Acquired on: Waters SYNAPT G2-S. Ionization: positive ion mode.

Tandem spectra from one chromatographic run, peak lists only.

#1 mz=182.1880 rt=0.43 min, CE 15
# mz	INTENSITY
81.955	10
83.088	63
99.108	9
100.116	197
101.114	16
101.118	27
131.004	9
140.898	11
148.115	18
157.133	22
167.154	24
182.187	1000

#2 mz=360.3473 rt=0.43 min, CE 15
# mz	INTENSITY
91.057	153
92.060	17
226.967	11
268.291	417
268.850	13
269.294	67
360.347	1000

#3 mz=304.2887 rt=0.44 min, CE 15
# mz	INTENSITY
91.057	228
91.108	24
92.061	16
106.065	11
118.998	12
120.057	15
134.087	17
177.127	10
205.006	24
212.128	8
212.234	387
213.236	110
224.904	13
228.078	10
230.239	11
231.078	12
240.003	9
245.199	16
248.984	16
266.992	12
280.069	15
304.288	1000

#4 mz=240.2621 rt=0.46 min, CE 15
# mz	INTENSITY
84.083	49
99.091	60
110.073	38
120.973	55
154.159	40
172.084	47
191.999	30
214.095	36
240.265	1000

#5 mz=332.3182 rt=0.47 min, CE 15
# mz	INTENSITY
91.057	133
92.060	14
240.262	382
241.265	85
332.318	1000

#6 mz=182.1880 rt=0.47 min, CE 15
# mz	INTENSITY
71.062	12
83.089	162
84.091	15
96.059	13
100.099	53
100.115	224
154.065	16
182.188	1000

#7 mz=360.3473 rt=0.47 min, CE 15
# mz	INTENSITY
91.057	84
92.060	14
133.085	8
200.933	13
268.291	339
269.295	71
347.283	8
360.347	1000

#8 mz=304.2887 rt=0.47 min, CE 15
# mz	INTENSITY
72.084	13
91.057	507
92.056	16
92.061	12
105.069	37
116.933	15
119.084	22
120.059	13
151.019	24
192.102	37
212.136	12
212.232	592
213.238	91
214.238	21
231.248	16
249.974	22
250.995	18
284.999	13
304.288	1000

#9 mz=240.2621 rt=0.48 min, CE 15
# mz	INTENSITY
81.048	76
98.981	215
99.093	50
111.114	35
128.955	83
133.103	59
135.093	41
158.980	46
176.984	37
195.053	54
197.147	63
209.008	59
210.087	41
219.170	35
240.262	1000

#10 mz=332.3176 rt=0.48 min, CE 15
# mz	INTENSITY
91.057	130
92.060	15
240.262	409
241.264	65
332.318	1000

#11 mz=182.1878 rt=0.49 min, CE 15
# mz	INTENSITY
55.059	12
61.976	11
75.039	20
83.088	38
84.092	12
90.030	17
99.028	16
100.114	163
105.963	15
123.057	38
130.021	11
139.121	34
151.050	11
174.000	20
182.188	1000

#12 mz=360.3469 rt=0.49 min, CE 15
# mz	INTENSITY
58.070	12
91.056	119
268.290	292
269.293	47
269.299	23
277.073	7
282.737	6
302.885	7
342.007	7
360.347	1000

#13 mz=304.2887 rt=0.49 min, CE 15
# mz	INTENSITY
58.067	13
59.072	27
65.042	33
91.057	331
180.169	16
190.184	25
207.011	19
212.232	486
213.235	101
214.238	11
218.129	12
240.945	11
265.005	13
266.991	30
304.289	1000

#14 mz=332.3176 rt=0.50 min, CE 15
# mz	INTENSITY
91.057	166
92.060	21
240.262	387
241.266	81
332.318	1000

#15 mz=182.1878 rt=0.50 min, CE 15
# mz	INTENSITY
83.088	171
99.918	11
100.114	359
120.003	11
139.990	25
152.059	16
154.994	17
164.993	24
182.188	1000

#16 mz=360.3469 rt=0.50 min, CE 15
# mz	INTENSITY
65.042	13
91.057	122
92.062	9
268.291	323
269.294	104
269.895	8
290.883	7
354.062	15
360.347	1000

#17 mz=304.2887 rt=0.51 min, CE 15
# mz	INTENSITY
58.068	24
91.057	299
103.053	12
136.086	10
138.092	20
158.094	13
161.083	45
168.059	8
196.976	21
212.228	72
212.234	403
212.821	10
213.188	20
213.237	180
220.950	15
230.243	18
245.097	32
245.864	13
262.299	15
267.850	8
304.289	1000

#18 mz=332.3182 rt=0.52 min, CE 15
# mz	INTENSITY
91.057	174
92.060	12
240.262	468
241.265	70
332.318	1000

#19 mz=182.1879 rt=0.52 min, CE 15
# mz	INTENSITY
83.087	26
83.091	13
98.976	16
99.980	21
100.114	179
100.118	52
149.934	14
150.915	26
163.038	53
168.068	11
182.188	1000

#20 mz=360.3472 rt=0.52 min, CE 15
# mz	INTENSITY
65.042	9
91.057	122
92.061	14
209.091	9
268.291	311
268.821	8
269.294	86
318.370	7
341.343	9
347.291	6
360.347	1000

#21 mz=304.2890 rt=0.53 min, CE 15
# mz	INTENSITY
91.057	249
92.063	14
105.072	30
144.928	25
181.066	17
183.066	27
202.114	25
212.234	550
213.236	86
214.241	20
266.989	15
267.010	22
304.289	1000

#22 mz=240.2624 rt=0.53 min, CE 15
# mz	INTENSITY
80.105	35
86.085	25
140.144	32
157.119	36
158.975	96
198.983	54
226.250	49
240.262	1000

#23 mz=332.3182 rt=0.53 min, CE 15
# mz	INTENSITY
91.057	167
92.060	20
240.262	509
241.266	69
332.318	1000

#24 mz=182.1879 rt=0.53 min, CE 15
# mz	INTENSITY
83.088	119
98.976	11
100.114	49
121.079	12
139.052	16
140.047	18
144.928	18
162.950	11
165.099	10
182.188	1000

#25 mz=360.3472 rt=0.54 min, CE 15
# mz	INTENSITY
58.070	15
91.057	88
92.061	10
268.290	387
269.296	65
270.298	9
360.347	1000

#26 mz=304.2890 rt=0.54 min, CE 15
# mz	INTENSITY
90.896	30
91.053	28
91.057	177
92.059	24
130.088	17
144.928	20
161.106	15
204.086	17
210.087	22
212.233	686
213.230	61
214.177	33
230.183	22
250.964	15
256.756	23
256.934	15
266.985	15
282.168	42
304.288	1000

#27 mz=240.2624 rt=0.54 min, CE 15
# mz	INTENSITY
72.085	19
112.116	32
124.113	25
140.966	55
147.076	30
151.062	39
160.109	45
192.977	25
194.828	29
200.091	33
202.076	20
211.990	15
225.038	39
240.261	1000

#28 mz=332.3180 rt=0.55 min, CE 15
# mz	INTENSITY
91.056	142
92.061	9
240.262	410
241.265	54
332.318	1000

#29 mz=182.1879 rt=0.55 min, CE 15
# mz	INTENSITY
81.048	12
83.087	145
97.071	13
98.063	18
100.031	9
100.115	140
101.119	32
115.055	33
124.101	19
182.187	1000

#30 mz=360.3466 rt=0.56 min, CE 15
# mz	INTENSITY
65.042	9
91.057	114
92.061	22
165.987	20
268.291	368
269.295	74
270.303	9
280.282	8
313.007	10
360.347	1000

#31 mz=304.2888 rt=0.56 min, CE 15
# mz	INTENSITY
57.972	10
58.069	27
72.086	14
82.007	10
91.058	423
100.966	10
123.091	16
212.233	469
213.235	53
213.240	23
214.239	22
230.192	10
230.244	21
244.938	12
249.981	12
280.167	18
280.227	12
290.201	25
304.289	1000

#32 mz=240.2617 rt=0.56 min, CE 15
# mz	INTENSITY
58.068	89
128.958	30
168.048	30
227.148	44
240.262	1000

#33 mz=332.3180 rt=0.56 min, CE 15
# mz	INTENSITY
91.057	141
92.061	9
240.262	403
241.265	68
332.318	1000

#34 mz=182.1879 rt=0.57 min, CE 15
# mz	INTENSITY
55.057	14
81.074	18
83.089	157
98.978	11
100.116	263
143.037	17
182.189	1000

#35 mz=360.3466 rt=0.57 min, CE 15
# mz	INTENSITY
91.057	92
170.092	7
183.114	9
268.292	324
269.292	39
269.298	11
270.198	8
290.195	7
360.347	1000

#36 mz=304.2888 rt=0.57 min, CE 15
# mz	INTENSITY
69.072	12
91.057	198
164.104	19
192.091	22
212.234	561
213.236	101
266.991	20
298.946	15
304.288	1000

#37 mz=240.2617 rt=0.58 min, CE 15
# mz	INTENSITY
141.136	34
158.972	108
184.030	42
184.110	116
191.996	104
198.102	140
209.008	112
222.173	32
240.262	1000

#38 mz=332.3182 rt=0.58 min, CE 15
# mz	INTENSITY
91.057	138
92.061	16
240.262	370
241.265	84
332.318	1000

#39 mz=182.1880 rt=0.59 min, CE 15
# mz	INTENSITY
55.057	12
55.912	37
77.042	62
82.070	18
83.067	11
83.087	46
96.069	31
98.979	38
100.115	188
112.878	36
128.953	13
153.109	11
155.073	13
176.901	24
182.187	1000

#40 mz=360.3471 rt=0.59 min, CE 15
# mz	INTENSITY
91.056	116
92.060	25
191.116	8
193.041	8
268.292	359
269.295	77
287.304	10
318.911	14
360.348	1000

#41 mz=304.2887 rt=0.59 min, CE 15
# mz	INTENSITY
91.057	234
118.855	17
212.233	642
213.234	13
248.063	14
250.961	13
258.157	17
266.994	27
277.059	15
304.288	1000

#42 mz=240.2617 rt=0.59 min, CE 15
# mz	INTENSITY
99.093	51
142.967	47
156.964	55
164.149	48
178.963	44
184.108	25
184.951	49
191.999	58
213.037	95
240.263	1000

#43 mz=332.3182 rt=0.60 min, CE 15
# mz	INTENSITY
58.069	9
91.057	136
92.060	10
240.262	406
241.265	55
332.317	1000

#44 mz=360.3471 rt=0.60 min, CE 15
# mz	INTENSITY
91.057	77
92.060	13
194.881	9
268.291	325
269.294	102
302.028	7
360.347	1000

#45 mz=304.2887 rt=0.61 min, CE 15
# mz	INTENSITY
91.056	236
113.922	23
145.066	13
154.039	29
202.896	14
212.233	648
213.234	44
213.241	13
221.226	15
222.235	13
248.980	16
263.243	17
277.253	15
304.288	1000

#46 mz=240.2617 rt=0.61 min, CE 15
# mz	INTENSITY
61.058	16
98.977	30
118.998	24
129.173	25
158.930	20
186.119	14
197.039	25
197.106	29
199.070	20
200.092	14
208.030	22
213.033	47
225.114	35
240.261	1000

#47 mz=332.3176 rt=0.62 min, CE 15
# mz	INTENSITY
58.069	10
91.057	163
92.061	15
240.262	367
241.266	67
332.318	1000

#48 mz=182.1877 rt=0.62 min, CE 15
# mz	INTENSITY
75.041	51
76.927	23
80.093	14
83.088	61
87.105	21
100.114	142
101.118	24
104.129	18
148.076	41
165.163	12
182.188	1000

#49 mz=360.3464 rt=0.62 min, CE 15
# mz	INTENSITY
58.068	7
91.057	72
119.085	10
256.959	10
268.292	344
269.295	90
288.133	7
360.347	1000

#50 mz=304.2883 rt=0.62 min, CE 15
# mz	INTENSITY
91.057	468
92.059	41
93.072	16
94.067	39
124.114	26
127.055	19
162.903	18
164.174	36
166.989	30
203.001	27
212.234	450
213.235	172
216.082	30
221.889	32
237.087	19
243.002	21
247.170	16
250.950	28
266.985	18
281.832	62
288.136	17
304.289	1000

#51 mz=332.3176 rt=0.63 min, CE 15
# mz	INTENSITY
91.057	145
92.060	15
240.262	437
241.266	70
332.318	1000

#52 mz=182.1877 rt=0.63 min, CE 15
# mz	INTENSITY
83.089	136
100.114	306
166.921	43
167.794	18
170.809	22
182.188	1000

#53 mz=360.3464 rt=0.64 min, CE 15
# mz	INTENSITY
91.057	159
160.899	11
258.907	11
268.291	437
269.293	45
326.953	9
360.346	1000

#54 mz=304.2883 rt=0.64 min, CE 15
# mz	INTENSITY
91.057	178
92.059	17
92.064	55
164.947	14
192.979	10
211.186	12
212.233	465
213.236	52
265.001	12
266.989	10
267.194	17
273.136	11
292.698	11
304.288	1000

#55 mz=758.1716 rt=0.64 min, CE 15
# mz	INTENSITY
73.050	125
147.066	183
207.028	210
221.078	246
222.083	78
266.990	160
281.041	1000
282.042	264
283.036	130
326.952	227
328.957	72
341.001	268
341.007	99
342.005	200
355.055	186
415.017	177
417.017	86
429.068	204
430.071	66
503.074	168
503.088	125
758.171	413

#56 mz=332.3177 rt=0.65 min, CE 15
# mz	INTENSITY
91.057	157
92.061	18
240.262	480
241.265	83
332.318	1000

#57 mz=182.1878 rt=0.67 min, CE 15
# mz	INTENSITY
83.088	80
98.102	18
100.115	110
140.043	9
143.034	22
153.111	21
168.065	21
182.188	1000

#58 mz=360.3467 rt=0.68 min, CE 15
# mz	INTENSITY
77.042	8
91.057	182
92.060	25
268.291	378
269.295	89
360.347	1000

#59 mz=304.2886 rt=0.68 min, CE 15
# mz	INTENSITY
91.057	176
92.058	10
147.065	12
163.027	9
211.896	11
212.232	375
213.232	40
213.237	40
213.247	12
214.235	10
230.239	12
266.140	19
288.126	11
304.289	1000

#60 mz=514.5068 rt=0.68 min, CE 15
# mz	INTENSITY
144.928	15
145.018	12
176.871	20
240.262	177
241.262	21
241.269	16
244.145	12
257.133	11
393.389	14
422.452	498
423.453	166
435.943	10
449.235	13
456.341	15
493.403	12
505.170	19
514.507	1000

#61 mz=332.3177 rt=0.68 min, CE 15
# mz	INTENSITY
91.057	144
92.060	16
240.262	382
241.265	78
332.318	1000

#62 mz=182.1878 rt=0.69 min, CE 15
# mz	INTENSITY
83.089	111
100.114	64
137.106	20
137.896	15
146.098	14
153.116	38
182.188	1000

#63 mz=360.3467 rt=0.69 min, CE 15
# mz	INTENSITY
91.057	120
223.971	9
268.293	310
269.294	49
269.299	19
269.896	8
323.852	7
360.347	1000
